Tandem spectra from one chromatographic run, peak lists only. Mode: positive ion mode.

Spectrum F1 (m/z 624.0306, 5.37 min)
477.988,4.6;
540.005,11.4;
622.029,100.0

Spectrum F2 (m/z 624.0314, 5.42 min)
477.990,4.8;
540.005,12.2;
558.015,4.1;
622.029,100.0

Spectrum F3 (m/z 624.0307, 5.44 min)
477.989,4.1;
540.005,12.3;
558.016,4.0;
622.029,100.0

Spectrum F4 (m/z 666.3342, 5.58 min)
110.072,11.3;
120.078,24.4;
120.133,7.6;
129.102,19.8;
130.050,12.2;
136.075,27.5;
141.103,7.7;
142.061,10.5;
155.077,11.5;
184.111,9.5;
188.145,7.6;
198.085,9.5;
200.135,8.0;
211.101,9.2;
227.103,11.2;
250.101,7.4;
264.167,9.1;
269.173,7.7;
284.107,8.6;
320.151,7.5;
321.112,9.8;
358.155,9.0;
367.241,7.8;
372.166,7.5;
374.209,9.2;
395.725,7.6;
418.891,8.1;
460.012,7.5;
477.998,9.2;
482.734,7.6;
509.776,11.5;
521.204,9.3;
601.292,7.8;
608.365,7.7;
622.023,100.0;
623.030,18.4

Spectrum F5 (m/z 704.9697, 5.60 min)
104.052,35.6;
110.071,23.3;
120.079,56.8;
129.102,100.0;
130.106,21.9;
136.076,48.7;
149.072,49.2;
170.058,21.9;
180.117,23.3;
183.120,25.2;
187.145,62.6;
197.128,22.2;
200.135,24.5;
215.137,60.1;
223.157,42.3;
226.081,21.9;
229.121,30.7;
240.130,29.1;
243.130,29.6;
251.103,26.1;
251.150,23.6;
260.106,65.6;
261.088,24.0;
284.134,22.2;
310.143,22.2;
344.185,27.2;
366.231,24.3;
373.187,26.6;
483.289,24.7;
499.231,24.9;
526.659,39.0;
560.873,25.2;
585.300,22.4;
630.790,23.8;
644.006,46.4;
668.916,25.9

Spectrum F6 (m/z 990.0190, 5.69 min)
110.070,19.0;
120.081,20.9;
129.102,100.0;
173.124,39.0;
183.118,22.9;
200.185,18.5;
211.104,24.8;
234.133,17.0;
237.145,19.0;
243.140,24.4;
254.151,18.3;
258.106,23.1;
284.198,22.7;
300.205,21.1;
302.107,17.4;
329.185,34.2;
357.175,19.6;
377.214,22.4;
395.151,16.6;
414.220,20.0;
428.210,36.4;
513.301,22.9;
539.293,17.4;
593.311,57.7;
593.816,48.8;
594.304,25.3;
616.327,26.1;
622.035,18.1;
677.873,24.8;
691.899,21.8;
692.373,30.3;
697.367,20.0;
730.950,18.1;
775.913,16.8;
900.478,17.9;
990.024,36.8

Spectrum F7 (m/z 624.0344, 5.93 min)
477.988,5.2;
540.005,14.2;
558.016,4.5;
622.029,100.0

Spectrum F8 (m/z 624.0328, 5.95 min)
477.988,5.2;
540.005,12.0;
558.017,5.2;
622.029,100.0

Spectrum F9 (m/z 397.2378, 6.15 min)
106.075,26.0;
113.967,25.5;
115.957,100.0;
116.962,27.5;
126.955,27.0;
127.134,28.5;
134.939,30.0;
147.023,29.5;
175.117,28.5;
183.019,26.5;
185.911,26.5;
187.000,30.0;
226.921,36.5;
232.844,31.0;
239.068,27.5;
242.946,33.5;
243.129,28.0;
246.930,28.0;
263.105,30.5;
268.980,29.0;
288.935,31.5;
292.944,26.0;
294.860,29.5;
295.077,27.0;
297.018,29.5;
311.905,29.0;
316.909,29.5;
322.215,31.0;
326.982,26.0;
327.883,26.5;
353.710,30.0;
356.151,27.0;
371.970,26.0;
374.912,28.0;
375.953,26.5;
393.985,26.0

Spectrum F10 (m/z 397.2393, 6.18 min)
98.097,34.3;
101.946,31.4;
115.959,100.0;
125.988,32.0;
126.967,31.4;
131.001,32.0;
164.955,37.8;
177.971,36.0;
182.059,36.0;
201.003,37.2;
205.965,42.4;
216.171,32.0;
232.875,63.4;
241.064,35.5;
245.914,32.0;
246.949,33.7;
254.928,32.0;
269.895,32.6;
271.929,31.4;
272.938,31.4;
275.786,40.7;
278.955,39.0;
280.976,36.6;
289.944,32.6;
290.012,31.4;
292.917,34.3;
303.079,48.3;
323.143,34.9;
328.694,36.6;
328.979,37.2;
335.013,33.1;
337.217,41.9;
345.217,32.0;
373.953,46.5;
393.971,40.1;
395.246,34.3

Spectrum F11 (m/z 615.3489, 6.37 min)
102.066,50.2;
111.075,27.8;
124.078,27.2;
131.069,21.4;
133.086,43.1;
137.060,18.6;
139.029,36.5;
143.068,16.1;
144.076,78.2;
146.094,100.0;
166.087,24.9;
168.105,34.3;
177.111,82.0;
195.934,15.3;
199.086,15.7;
207.055,21.0;
210.113,17.1;
227.875,18.0;
233.066,18.4;
263.150,14.9;
271.129,15.1;
284.147,17.5;
284.735,17.7;
323.184,16.3;
380.187,17.1;
383.200,16.1;
395.208,15.1;
504.270,15.7;
516.991,15.5;
555.481,16.3;
569.343,15.1;
571.311,15.1

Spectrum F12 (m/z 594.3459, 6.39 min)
102.066,58.5;
124.080,24.6;
131.047,17.1;
133.084,59.7;
144.075,69.3;
146.090,27.2;
152.062,24.3;
162.042,23.2;
166.089,46.5;
174.078,27.4;
177.112,100.0;
188.099,50.4;
189.044,21.9;
192.091,27.9;
195.082,17.3;
201.106,20.4;
210.118,32.0;
214.116,17.1;
221.137,37.3;
233.069,20.2;
240.113,23.7;
265.164,19.5;
277.091,17.1;
349.181,19.3;
372.176,18.9;
447.215,27.9;
507.275,30.1;
511.602,17.8;
536.965,17.1;
567.071,18.4;
573.167,18.0

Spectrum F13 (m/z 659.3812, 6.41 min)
102.066,41.7;
110.075,17.8;
117.038,17.1;
124.080,59.2;
131.058,23.9;
133.085,100.0;
144.072,19.0;
146.091,19.7;
166.087,30.6;
168.107,18.2;
177.113,56.6;
188.102,28.9;
190.120,17.1;
213.156,17.1;
221.139,27.0;
223.153,18.7;
232.125,39.1;
234.146,19.0;
243.121,27.5;
249.163,18.0;
251.161,17.1;
481.244,20.1;
482.271,17.5;
493.290,21.6;
517.865,18.2;
526.538,18.0;
537.271,17.3;
560.738,18.5;
582.324,20.8;
590.125,23.2;
597.993,17.3;
599.337,17.8;
602.031,17.8;
613.352,26.1;
642.269,17.8;
657.030,19.4

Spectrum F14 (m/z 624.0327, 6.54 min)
477.989,5.7;
540.005,13.1;
558.017,5.0;
622.029,100.0

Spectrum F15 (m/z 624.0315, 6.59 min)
477.988,5.5;
540.005,11.7;
558.015,4.7;
622.029,100.0

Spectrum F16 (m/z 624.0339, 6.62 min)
477.989,5.7;
540.005,12.4;
558.016,4.2;
622.029,100.0

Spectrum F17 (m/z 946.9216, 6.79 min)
120.079,57.5;
126.050,32.2;
129.101,100.0;
136.077,26.1;
159.093,28.6;
171.071,25.9;
187.143,29.7;
197.133,36.8;
201.121,36.5;
215.135,31.3;
216.099,47.9;
228.132,31.6;
242.148,38.7;
277.114,29.4;
287.090,26.7;
357.142,37.6;
364.136,26.4;
403.219,26.4;
458.285,31.9;
469.233,28.1;
479.251,27.8;
520.240,27.2;
531.255,26.1;
536.292,28.1;
574.369,42.2;
585.329,34.3;
630.427,41.7;
630.931,27.0;
698.394,28.6;
711.359,29.2;
716.451,52.9;
716.954,34.1;
821.486,29.4;
824.001,28.1;
824.505,42.2;
828.757,35.2

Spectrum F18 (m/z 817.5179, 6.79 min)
96.011,15.6;
101.065,18.2;
120.080,17.4;
129.101,100.0;
136.073,25.6;
167.079,18.7;
191.080,16.8;
197.127,16.8;
228.134,19.3;
241.152,16.0;
270.108,20.5;
280.139,17.7;
330.136,17.7;
350.078,15.0;
354.129,18.1;
356.144,14.8;
368.229,15.2;
375.178,21.5;
380.144,19.1;
389.302,16.2;
394.206,14.6;
401.156,14.8;
412.678,15.4;
417.178,15.8;
423.089,15.4;
427.198,14.6;
469.263,19.7;
476.207,14.8;
484.301,18.1;
508.265,15.8;
580.831,16.2;
605.801,15.2;
621.344,15.4;
676.372,25.6;
690.545,17.0;
772.178,16.6

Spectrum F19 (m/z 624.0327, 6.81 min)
477.988,4.8;
540.005,13.4;
558.015,4.7;
622.029,100.0

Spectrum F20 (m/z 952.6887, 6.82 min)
110.071,25.2;
120.079,100.0;
136.073,23.1;
155.085,25.5;
159.090,41.7;
177.103,22.8;
182.040,23.5;
186.124,38.1;
189.090,21.4;
201.128,29.9;
245.091,19.2;
253.092,24.5;
260.111,24.3;
264.126,22.1;
300.134,23.3;
391.178,23.1;
396.212,18.9;
499.765,20.6;
502.279,22.1;
541.415,18.7;
637.300,23.1;
640.409,21.4;
658.306,19.4;
692.373,23.1;
704.341,18.7;
716.457,20.1;
751.387,20.4;
777.435,18.7;
797.420,19.7;
801.908,20.4;
817.874,22.1;
869.943,19.9;
892.285,18.7;
898.468,27.0;
898.962,25.0;
928.496,22.1

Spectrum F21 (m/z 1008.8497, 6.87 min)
120.079,100.0;
129.102,92.2;
173.130,30.7;
175.121,39.6;
187.068,46.5;
201.122,32.0;
205.095,33.6;
215.138,49.0;
216.097,85.6;
259.107,46.0;
277.117,43.0;
286.136,30.9;
348.160,37.5;
356.141,40.3;
400.184,37.3;
477.242,68.2;
531.258,32.0;
630.418,30.7;
698.401,39.4;
711.340,35.9;
716.442,53.6;
716.933,53.8;
767.470,38.5;
772.993,32.7;
773.462,36.4;
823.505,52.6;
824.015,79.2;
824.510,36.4;
840.383,36.8;
841.375,33.2;
889.011,32.7;
889.525,32.5;
890.032,33.9;
953.476,38.7;
996.565,31.3;
997.067,31.1

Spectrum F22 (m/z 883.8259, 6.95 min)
102.053,34.9;
120.080,100.0;
129.065,30.3;
129.100,62.6;
157.097,22.5;
159.080,39.5;
167.077,23.8;
171.112,24.1;
186.124,37.4;
187.072,32.8;
187.144,38.5;
188.103,23.8;
199.068,27.5;
201.124,27.1;
205.100,36.5;
213.090,26.1;
215.139,36.2;
216.098,60.4;
227.102,22.8;
233.097,23.6;
249.127,27.2;
259.105,23.8;
287.101,49.2;
316.108,36.1;
356.144,26.4;
547.268,24.9;
564.284,27.1;
630.411,36.7;
657.386,22.6;
699.072,22.8;
716.436,42.1;
716.947,52.6;
717.442,25.7;
736.441,27.7;
773.494,22.5;
823.505,41.0

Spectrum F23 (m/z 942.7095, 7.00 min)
102.055,30.6;
120.080,100.0;
129.101,96.3;
173.128,34.5;
186.118,34.1;
187.072,47.8;
187.143,41.9;
188.099,36.9;
197.130,53.3;
201.121,49.3;
205.104,33.4;
216.098,40.6;
216.141,34.7;
226.115,50.4;
228.136,39.7;
242.152,30.1;
243.131,32.7;
259.103,48.9;
273.158,30.1;
338.155,30.8;
356.143,30.3;
420.696,34.5;
515.278,32.3;
630.415,33.6;
630.920,47.8;
694.288,33.0;
698.726,36.7;
716.434,35.4;
716.934,46.5;
717.442,58.5;
772.995,43.2;
823.497,37.8;
824.013,38.9;
824.507,38.0;
877.461,32.1;
890.029,37.8

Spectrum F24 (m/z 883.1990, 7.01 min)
120.080,100.0;
129.102,48.6;
159.078,21.6;
173.128,28.9;
185.092,20.5;
186.121,26.1;
187.068,27.1;
187.143,22.2;
199.102,19.9;
201.120,32.2;
215.140,27.8;
216.095,42.1;
227.101,26.7;
233.095,29.6;
240.134,27.7;
244.099,25.3;
259.106,24.0;
277.117,33.2;
299.139,20.4;
316.143,23.0;
362.100,20.6;
390.237,22.2;
469.229,20.1;
630.396,20.2;
630.426,20.6;
630.921,21.8;
687.943,21.5;
698.386,25.9;
712.357,20.4;
716.447,40.5;
716.931,21.1;
772.980,20.8;
823.505,26.7;
824.005,29.6;
824.500,20.2;
840.388,23.7

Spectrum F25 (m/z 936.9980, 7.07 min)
110.071,23.8;
120.080,64.2;
129.102,100.0;
130.048,26.6;
136.075,51.4;
159.086,28.8;
169.130,27.1;
185.167,26.1;
215.135,27.3;
216.097,25.3;
230.110,25.3;
243.134,23.3;
244.086,25.8;
259.108,71.7;
277.118,34.8;
285.130,21.6;
317.131,22.1;
327.194,21.1;
336.145,28.8;
346.212,21.1;
372.192,23.3;
493.268,23.8;
519.787,21.8;
567.278,27.6;
586.300,21.3;
622.035,25.1;
659.379,28.6;
716.435,43.8;
727.414,21.3;
785.012,21.3;
803.393,21.3;
823.999,22.3;
825.030,22.8;
826.424,23.1;
841.994,22.6;
933.519,21.1

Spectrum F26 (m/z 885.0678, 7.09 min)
103.052,21.9;
120.081,100.0;
129.101,26.4;
131.074,22.5;
136.076,25.6;
159.091,22.1;
186.095,21.9;
186.126,23.3;
187.068,29.3;
200.139,24.1;
201.119,21.4;
209.101,25.4;
215.146,47.4;
233.057,28.9;
237.134,29.5;
247.133,23.7;
256.134,21.8;
258.143,31.1;
259.112,35.9;
285.138,21.8;
290.157,22.3;
356.151,21.8;
364.154,25.4;
385.213,23.3;
403.158,25.2;
413.701,24.5;
415.210,25.6;
468.253,22.1;
558.351,23.3;
593.358,23.3;
613.376,21.6;
698.392,27.0;
699.055,24.9;
716.444,32.0;
823.996,39.2;
824.515,23.9

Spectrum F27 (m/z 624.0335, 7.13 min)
477.988,4.5;
540.006,12.0;
558.018,4.7;
622.029,100.0

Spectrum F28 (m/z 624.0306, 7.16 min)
477.989,5.1;
540.005,14.6;
558.016,4.1;
622.029,100.0

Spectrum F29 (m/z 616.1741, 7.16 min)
113.066,4.0;
116.074,4.2;
120.083,4.7;
129.099,6.8;
133.084,4.2;
143.104,4.0;
159.084,4.3;
170.032,4.3;
208.846,4.0;
245.035,4.3;
255.118,4.3;
259.319,4.3;
288.096,4.9;
305.085,5.1;
339.989,4.9;
363.961,4.1;
368.921,4.3;
373.153,4.7;
401.754,4.6;
413.244,4.9;
415.318,4.5;
424.933,4.0;
451.722,4.6;
477.997,4.6;
493.260,4.8;
498.145,4.8;
526.059,4.1;
527.978,4.9;
553.944,5.0;
555.170,4.6;
557.162,50.8;
558.017,6.1;
558.166,24.8;
559.158,4.6;
614.175,6.7;
616.173,100.0

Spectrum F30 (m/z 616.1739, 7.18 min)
166.095,1.8;
237.131,1.9;
244.139,1.8;
283.119,1.8;
368.734,1.8;
383.902,1.8;
415.208,2.3;
441.385,1.8;
482.997,1.8;
498.149,6.5;
499.147,1.8;
509.826,1.8;
540.314,2.0;
543.140,3.2;
555.163,4.0;
557.161,43.9;
558.165,18.1;
558.465,1.8;
559.174,5.0;
598.310,1.8;
614.179,8.2;
616.174,100.0

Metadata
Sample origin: Homo sapiens
Instrument: maXis
Study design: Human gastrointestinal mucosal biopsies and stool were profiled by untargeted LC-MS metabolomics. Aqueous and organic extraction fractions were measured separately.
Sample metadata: material: gastrointestinal mucosal biopsy or stool; method: aqueous extract, maXis
Dataset: Human dataset
